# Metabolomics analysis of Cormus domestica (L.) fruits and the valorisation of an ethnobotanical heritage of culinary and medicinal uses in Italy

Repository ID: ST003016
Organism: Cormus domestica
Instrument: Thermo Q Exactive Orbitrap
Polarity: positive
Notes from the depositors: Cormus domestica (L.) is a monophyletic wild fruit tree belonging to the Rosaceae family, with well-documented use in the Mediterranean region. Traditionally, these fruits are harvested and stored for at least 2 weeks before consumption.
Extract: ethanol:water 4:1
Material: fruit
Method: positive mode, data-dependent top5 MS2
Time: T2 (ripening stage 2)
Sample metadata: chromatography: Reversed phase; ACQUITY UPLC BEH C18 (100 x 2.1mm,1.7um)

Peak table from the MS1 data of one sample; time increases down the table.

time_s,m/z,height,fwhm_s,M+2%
296,292.2306,2.2e6,2,-
296,229.1070,2.1e6,3,-
296,209.1535,1.5e6,4,-
296,147.0439,6.8e5,7,-
297,469.2278,3.2e6,4,-
297,127.1116,2.2e6,4,-
297,465.1941,1.5e6,3,-
297,460.2385,1.3e6,3,-
297,451.2147,1.3e6,3,-
297,145.1222,7.1e5,4,-
297,114.0913,5.5e6,4,-
297,411.1624,2.6e6,3,-
297,260.2332,2.3e6,3,-
297,257.1721,2.3e6,9,-
297,235.1902,8.7e5,8,-
298,353.1569,1.1e6,5,-
299,170.1174,6.4e6,4,-
299,294.1911,4.7e6,3,-
299,251.1252,4.0e6,4,-
299,188.1280,3.5e6,4,-
299,197.1173,2.6e6,4,-
299,211.1329,2.4e6,3,-
299,277.1046,1.9e6,4,-
299,274.2011,1.5e6,4,-
299,287.0891,1.5e6,3,-
299,266.1597,1.2e6,3,-
299,181.1222,1.2e6,6,-
299,231.1589,1.1e6,4,-
299,165.0911,1.1e6,7,-
299,202.1436,9.7e5,4,-
299,291.1200,9.5e5,6,-
299,219.0993,9.0e5,3,-
299,300.1802,7.8e5,4,-
300,210.1099,6.9e6,4,-
300,400.2176,5.8e6,4,-
300,375.1987,5.1e6,3,-
300,163.0388,4.1e6,4,-
300,597.1426,3.8e6,2,-
300,415.1936,2.7e6,3,-
300,131.0338,2.6e6,4,-
300,195.0652,2.4e6,4,-
300,593.2199,2.1e6,3,-
300,255.1225,1.7e6,5,-
300,215.0549,1.6e6,2,-
300,191.1640,1.1e6,5,-
300,353.2168,1.1e6,4,-
300,467.1434,1.1e6,3,-
300,142.1226,1.1e6,3,-
301,279.1202,6.7e6,5,-
301,274.1648,3.5e6,9,-
301,302.1961,3.3e6,6,-
301,115.0389,2.9e6,80,-
301,209.0781,1.5e6,4,-
301,187.0965,1.2e6,5,-
301,221.1145,7.6e5,4,-
302,313.0794,5.3e6,4,-
302,207.1378,3.5e6,6,-
302,265.1045,2.2e6,11,-
302,247.1303,1.7e6,5,-
302,257.1382,1.4e6,6,-
302,387.1617,8.1e5,3,-
302,313.1621,5.9e6,4,-
302,273.0756,2.1e6,3,-
302,457.1104,1.6e6,6,-
302,111.1168,1.3e6,4,-
302,213.1457,1.2e6,3,-
303,169.1223,6.0e6,4,-
303,151.1116,5.2e6,3,-
303,133.1011,3.5e6,3,-
303,387.1415,3.0e6,3,-
303,331.1539,2.3e6,4,-
303,394.2435,1.5e6,3,-
303,558.2545,1.3e6,4,-
303,308.2066,8.6e5,4,-
303,267.1680,7.3e5,6,-
303,303.0387,6.8e5,10,-
304,285.1308,4.2e6,4,-
304,251.1252,4.1e6,4,-
304,274.2012,1.5e6,4,-
304,229.1435,7.9e5,4,-
305,435.1285,2.8e6,5,-
305,123.0439,1.1e6,5,-
306,264.1441,4.1e6,11,-
306,593.2203,2.0e6,3,-
306,237.1098,1.9e6,4,-
306,257.0420,1.2e6,10,-
306,260.1856,7.3e5,4,-
306,455.1314,1.8e6,3,-
306,357.1519,1.4e6,6,-
307,213.1458,4.3e6,3,-
307,278.2114,3.6e6,3,-
307,173.1535,3.2e6,3,-
307,331.1726,2.2e6,5,-
307,219.1006,2.0e6,5,-
307,155.1429,1.2e6,4,-
307,137.1324,9.1e5,4,-
308,283.1516,4.0e6,4,-
308,341.1570,3.8e6,6,-
308,279.1203,2.3e6,5,-
308,146.0599,2.0e6,3,-
